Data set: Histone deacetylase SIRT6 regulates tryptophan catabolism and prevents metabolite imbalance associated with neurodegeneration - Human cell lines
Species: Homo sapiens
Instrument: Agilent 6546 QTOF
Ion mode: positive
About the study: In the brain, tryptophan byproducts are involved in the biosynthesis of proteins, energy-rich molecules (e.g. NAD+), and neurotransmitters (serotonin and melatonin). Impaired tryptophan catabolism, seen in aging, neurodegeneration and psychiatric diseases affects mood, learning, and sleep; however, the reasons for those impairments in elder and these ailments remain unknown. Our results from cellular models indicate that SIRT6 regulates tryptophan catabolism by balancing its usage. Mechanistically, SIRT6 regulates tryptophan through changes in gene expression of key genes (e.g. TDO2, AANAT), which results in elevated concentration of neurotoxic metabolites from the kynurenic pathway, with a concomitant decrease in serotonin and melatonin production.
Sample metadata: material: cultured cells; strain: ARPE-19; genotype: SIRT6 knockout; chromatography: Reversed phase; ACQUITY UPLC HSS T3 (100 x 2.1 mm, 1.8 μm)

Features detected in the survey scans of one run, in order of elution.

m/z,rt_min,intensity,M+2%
130.159,17.19,1.3e5,-
171.185,17.23,7.1e4,-
516.424,17.23,4.4e4,-
304.299,17.23,4.3e4,-
284.206,17.23,3.3e4,-
686.540,17.23,2.4e4,-
964.851,17.25,1.2e5,30
554.461,17.25,9.5e4,8
892.792,17.25,8.5e4,20
934.803,17.25,8.2e4,-
348.346,17.25,6.7e4,-
598.487,17.25,6.5e4,11
467.412,17.25,6.1e4,-
511.438,17.25,5.2e4,-
960.818,17.25,5.1e4,-
908.787,17.25,5.1e4,-
237.053,17.25,4.9e4,-
910.803,17.25,4.5e4,-
904.759,17.25,3.8e4,-
930.773,17.25,3.8e4,-
642.513,17.25,3.8e4,-
740.674,17.25,3.5e4,-
227.024,17.25,3.3e4,-
918.808,17.25,2.9e4,-
748.583,17.25,2.8e4,-
768.668,17.25,2.8e4,-
950.800,17.25,2.7e4,-
794.684,17.25,2.7e4,-
780.669,17.25,2.6e4,-
838.746,17.25,2.5e4,-
628.585,17.25,2.3e4,-
726.623,17.25,2.3e4,-
951.823,17.25,2.2e4,36
976.815,17.25,2.1e4,-
850.745,17.25,2.0e4,44
978.831,17.25,1.9e4,-
890.776,17.27,1.2e5,-
59.060,17.27,1.1e5,-
710.643,17.27,1.0e5,26
932.788,17.27,8.4e4,-
936.818,17.27,6.3e4,-
240.180,17.27,6.3e4,-
489.356,17.27,5.7e4,-
906.773,17.27,5.3e4,-
544.456,17.27,4.3e4,-
127.099,17.27,4.3e4,-
958.804,17.27,4.2e4,-
766.689,17.27,4.1e4,23
113.071,17.27,3.9e4,-
91.123,17.27,3.9e4,-
962.832,17.27,3.2e4,-
754.654,17.27,3.1e4,-
916.792,17.27,2.2e4,-
877.760,17.27,2.1e4,44
492.403,17.27,2.1e4,44
920.782,17.27,1.9e4,67
836.730,17.27,1.7e4,-
306.169,17.29,5.5e4,-
143.154,17.29,2.5e4,-
115.123,17.32,6.0e4,-
130.097,17.32,5.5e4,-
176.139,17.32,4.6e4,-
431.383,17.32,3.1e4,-
196.154,17.32,2.7e4,-
104.107,17.34,7.2e4,-
721.505,17.34,5.3e4,28
137.071,17.38,3.0e4,-
122.096,17.40,1.5e5,-
685.434,17.40,6.5e4,-
341.265,17.40,3.1e4,-
232.896,17.40,2.9e4,-
206.893,17.40,2.4e4,-
96.922,17.40,2.3e4,-
531.385,17.42,8.3e4,-
355.281,17.42,8.1e4,-
473.344,17.42,6.3e4,-
217.104,17.42,5.7e4,-
82.945,17.42,5.2e4,-
173.201,17.42,2.9e4,-
342.868,17.42,2.4e4,-
410.855,17.42,2.3e4,-
478.843,17.42,2.2e4,-
401.286,17.42,2.2e4,-
311.255,17.42,2.0e4,-
546.829,17.42,2.0e4,-
208.891,17.42,1.7e4,-
80.948,17.44,1.3e5,-
216.922,17.44,1.3e5,-
399.307,17.44,1.2e5,6
352.897,17.44,5.9e4,-
148.935,17.44,5.9e4,-
385.291,17.44,5.3e4,-
517.369,17.44,4.8e4,-
173.078,17.44,4.7e4,-
218.919,17.44,4.5e4,-
284.909,17.44,4.4e4,-
488.363,17.44,3.5e4,-
121.974,17.44,3.0e4,-
614.817,17.44,2.0e4,-
150.932,17.44,1.9e4,-
420.884,17.46,5.1e4,-
488.871,17.46,4.6e4,-
556.858,17.46,4.5e4,-
185.114,17.46,4.4e4,-
261.130,17.46,2.6e4,-
326.876,17.46,2.3e4,-
135.003,17.46,1.9e4,-
422.881,17.46,1.9e4,-
190.901,17.46,1.7e4,-
132.003,17.48,1.5e5,-
362.926,17.48,1.3e5,-
294.938,17.48,1.3e5,-
430.913,17.48,1.2e5,-
498.900,17.48,1.1e5,-
566.887,17.48,9.2e4,-
634.874,17.48,8.2e4,-
702.862,17.48,6.8e4,-
325.271,17.48,6.6e4,-
770.849,17.48,5.5e4,-
65.012,17.48,5.4e4,-
838.836,17.48,5.3e4,-
906.823,17.48,4.0e4,-
624.846,17.48,3.6e4,-
974.811,17.48,3.5e4,-
692.833,17.48,3.3e4,-
760.820,17.48,3.3e4,-
828.807,17.48,2.9e4,-
896.795,17.48,2.7e4,-
747.489,17.48,2.6e4,-
964.782,17.48,2.5e4,-
106.950,17.50,9.7e4,-
242.925,17.50,9.1e4,-
446.886,17.50,4.1e4,-
378.899,17.50,3.7e4,-
174.938,17.50,3.5e4,-
582.861,17.50,3.2e4,-
514.874,17.50,3.1e4,-
385.271,17.50,2.5e4,-
650.848,17.50,2.3e4,-
718.836,17.50,2.2e4,-
786.823,17.50,2.1e4,-
854.810,17.50,1.9e4,-
201.232,17.50,1.8e4,-
79.989,17.52,7.7e4,-
701.408,17.52,6.4e4,20
310.912,17.52,3.2e4,-
162.907,17.52,2.1e4,-
102.074,17.52,1.9e4,-
312.362,17.55,1.0e5,-
284.331,17.55,7.2e4,-
131.037,17.55,5.1e4,-
165.113,17.55,3.4e4,-
194.154,17.55,3.3e4,-
258.278,17.55,2.1e4,-
133.034,17.55,1.8e4,-
883.681,17.55,1.8e4,-
829.482,17.57,1.5e5,-
408.367,17.57,1.0e5,-
177.134,17.57,1.0e5,-
59.060,17.57,9.7e4,-
824.526,17.57,9.4e4,24
452.394,17.57,8.8e4,-
257.147,17.57,8.7e4,-
496.420,17.57,8.3e4,-
851.463,17.57,7.5e4,-
540.446,17.57,7.0e4,-
364.341,17.57,6.1e4,-
141.113,17.57,6.1e4,-
176.139,17.57,5.4e4,-
904.589,17.57,4.9e4,-
855.497,17.57,4.5e4,-
584.472,17.57,4.5e4,-
879.496,17.57,3.9e4,-
919.451,17.57,3.2e4,24
850.541,17.57,3.1e4,-
853.478,17.57,3.0e4,-
931.526,17.57,2.7e4,-
680.478,17.57,2.7e4,-
798.510,17.57,2.6e4,-
874.542,17.57,2.6e4,-
174.017,17.57,2.5e4,-
253.141,17.57,2.4e4,-
877.479,17.57,2.4e4,-
113.071,17.57,2.2e4,-
857.661,17.57,2.1e4,-
298.346,17.57,2.0e4,-
235.165,17.57,1.9e4,-
825.448,17.57,1.9e4,-
987.438,17.57,1.9e4,-
881.510,17.57,1.8e4,-
482.404,17.59,7.3e4,-
394.352,17.59,6.5e4,-
526.430,17.59,6.2e4,-
139.050,17.59,4.9e4,-
570.456,17.59,4.6e4,-
720.552,17.59,4.5e4,-
468.388,17.59,4.0e4,-
512.414,17.59,3.5e4,-
350.326,17.59,3.2e4,-
195.122,17.59,1.9e4,-
438.378,17.61,7.3e4,-
194.117,17.61,4.4e4,-
424.362,17.61,3.7e4,-
614.482,17.61,3.1e4,-
380.336,17.61,2.9e4,-
556.441,17.61,2.6e4,-
957.750,17.61,2.1e4,43
658.508,17.61,1.9e4,-
600.466,17.61,1.7e4,-
672.524,17.61,1.7e4,-
931.734,17.63,4.9e4,34
905.718,17.63,3.5e4,24
116.107,17.63,3.3e4,-
628.498,17.63,2.7e4,-
272.258,17.65,4.9e4,-
890.748,17.65,3.7e4,-
294.240,17.65,2.6e4,-
113.107,17.65,1.9e4,-
368.424,17.65,1.8e4,-
806.492,17.67,3.9e4,-
834.521,17.69,4.2e4,-
856.502,17.69,2.7e4,-
123.092,17.69,2.7e4,-
173.201,17.71,5.1e4,-
803.466,17.71,4.3e4,27
857.510,17.71,2.8e4,-
862.554,17.71,2.3e4,-
810.521,17.71,1.8e4,-
148.060,17.73,1.5e5,-
812.539,17.73,1.3e5,17
147.076,17.73,8.0e4,-
261.087,17.73,7.4e4,-
909.544,17.73,7.1e4,21
105.954,17.73,5.1e4,-
807.499,17.73,4.6e4,-
786.524,17.73,4.0e4,-
831.494,17.73,3.9e4,-
782.492,17.73,3.7e4,-
504.359,17.73,3.5e4,-
352.054,17.73,2.2e4,-
734.495,17.73,2.0e4,-
732.479,17.73,1.8e4,-
103.955,17.75,1.1e5,-
784.510,17.75,8.2e4,-
330.072,17.75,7.3e4,-
760.510,17.75,5.9e4,-
840.573,17.75,4.4e4,23
788.540,17.75,3.2e4,-
718.536,17.75,2.8e4,-
758.494,17.75,2.4e4,-
762.523,17.75,2.3e4,-
124.087,17.78,1.4e5,-
182.961,17.78,4.7e4,-
547.471,17.78,3.9e4,-
887.561,17.78,2.3e4,-
627.533,17.78,1.8e4,-
100.112,17.80,5.7e4,-
280.091,17.80,4.1e4,-
526.313,17.80,1.8e4,-
265.111,17.82,7.1e4,-
258.110,17.82,3.6e4,-
158.165,17.82,1.9e4,-
131.118,17.84,2.0e4,-
211.946,17.86,3.9e4,-
423.742,17.86,3.7e4,-
938.449,17.86,2.6e4,-
291.889,17.88,1.3e5,81
332.915,17.88,9.3e4,-
334.911,17.88,7.1e4,33
226.012,17.88,6.7e4,-
380.209,17.88,6.2e4,44
284.910,17.88,4.5e4,43
202.996,17.88,4.5e4,-
144.990,17.88,4.1e4,-
295.881,17.88,3.2e4,-
322.887,17.88,2.9e4,-
432.213,17.88,2.7e4,-
257.939,17.88,2.5e4,-
169.046,17.88,2.0e4,-
444.255,17.88,1.9e4,-
304.920,17.88,1.8e4,-
93.503,17.90,1.5e5,-
113.017,17.90,1.4e5,-
112.519,17.90,1.4e5,-
98.961,17.90,1.2e5,-
101.964,17.90,9.8e4,-
71.990,17.90,8.0e4,-
142.991,17.90,8.0e4,-
174.956,17.90,7.7e4,-
74.032,17.90,6.8e4,-
74.530,17.90,6.4e4,-
126.960,17.90,6.3e4,-
138.980,17.90,5.8e4,-
53.018,17.90,5.0e4,-
100.957,17.90,4.9e4,-
114.016,17.90,4.4e4,-
147.952,17.90,3.9e4,-
93.005,17.90,3.9e4,-
126.967,17.90,3.8e4,-
144.957,17.90,3.5e4,-
94.045,17.90,3.3e4,-
71.492,17.90,3.0e4,-
324.883,17.90,2.9e4,-
139.988,17.90,2.7e4,-
228.007,17.90,2.6e4,-
70.495,17.90,2.4e4,-
72.990,17.90,2.3e4,-
99.512,17.90,2.2e4,-
115.964,17.90,2.0e4,-
97.953,17.90,1.9e4,-
103.962,17.90,1.9e4,-
204.991,17.90,1.7e4,-
815.920,17.92,1.4e5,-
801.904,17.92,1.2e5,-
176.953,17.92,5.2e4,-
952.463,17.92,2.9e4,-
288.892,17.92,2.6e4,-
273.916,17.92,2.0e4,-
843.880,17.92,1.9e4,-
113.518,17.92,1.7e4,-
803.405,17.94,6.8e4,-
534.939,17.94,2.3e4,-
839.914,17.94,2.0e4,-
140.961,17.96,1.6e5,-
110.008,17.96,1.2e5,-
195.993,17.96,8.8e4,-
102.034,17.96,6.8e4,-
154.967,17.96,5.3e4,-
109.521,17.96,4.9e4,-
87.509,17.96,4.2e4,-
84.959,17.96,3.7e4,-
544.282,17.96,3.0e4,-
130.522,17.96,2.5e4,-
851.929,17.96,1.8e4,-
82.022,17.98,7.4e4,-
806.933,17.98,5.7e4,-
792.918,17.98,4.0e4,-
171.959,17.98,4.0e4,-
814.421,17.98,3.1e4,-
68.495,17.98,3.1e4,-
83.517,17.98,2.9e4,-
800.405,17.98,2.3e4,-
814.966,18.01,3.1e4,-
787.960,18.03,9.1e4,-
140.068,18.03,7.0e4,-
947.452,18.03,4.0e4,-
811.953,18.03,3.9e4,-
938.463,18.03,2.5e4,-
924.502,18.03,2.4e4,-
773.944,18.05,6.1e4,-
184.073,18.05,5.4e4,-
892.980,18.05,3.4e4,-
366.139,18.07,1.0e5,-
890.654,18.09,4.8e4,-
704.356,18.09,3.1e4,-
970.982,18.09,2.4e4,-
639.223,18.09,1.9e4,-
980.994,18.11,5.0e4,-
930.481,18.11,2.8e4,-
745.249,18.11,2.2e4,-
454.155,18.13,2.7e4,-
367.142,18.13,1.8e4,-
648.327,18.13,1.7e4,-
149.988,18.15,8.8e4,-
919.491,18.15,7.8e4,-
140.951,18.15,4.9e4,-
348.070,18.15,3.9e4,-
96.011,18.15,3.4e4,-
152.477,18.15,2.7e4,-
654.333,18.15,2.3e4,-
919.689,18.15,2.1e4,-
116.524,18.15,1.7e4,-
613.330,18.17,2.9e4,-
934.009,18.17,2.7e4,-
181.977,18.19,1.8e4,-
292.102,18.21,5.3e4,-
918.685,18.21,3.4e4,-
884.739,18.21,2.6e4,-
931.484,18.23,1.9e4,-
933.506,18.26,2.8e4,-
917.068,18.30,3.4e4,-
917.403,18.38,2.9e4,-
917.738,18.38,2.0e4,-
749.342,18.38,1.9e4,-
172.956,18.40,7.8e4,-
916.398,18.40,3.0e4,-
925.742,18.40,2.4e4,-
758.014,18.40,2.3e4,-
709.327,18.42,1.8e4,-
763.345,18.44,3.4e4,-
241.883,18.46,4.3e4,-
165.983,18.46,2.3e4,-
282.910,18.49,8.5e4,-
869.891,18.63,1.8e4,-
97.529,18.65,2.0e4,-
870.035,18.67,1.9e4,-
870.178,18.76,1.8e4,-
261.490,19.01,1.8e4,-
199.029,19.09,4.0e4,-
118.094,19.11,3.2e4,-
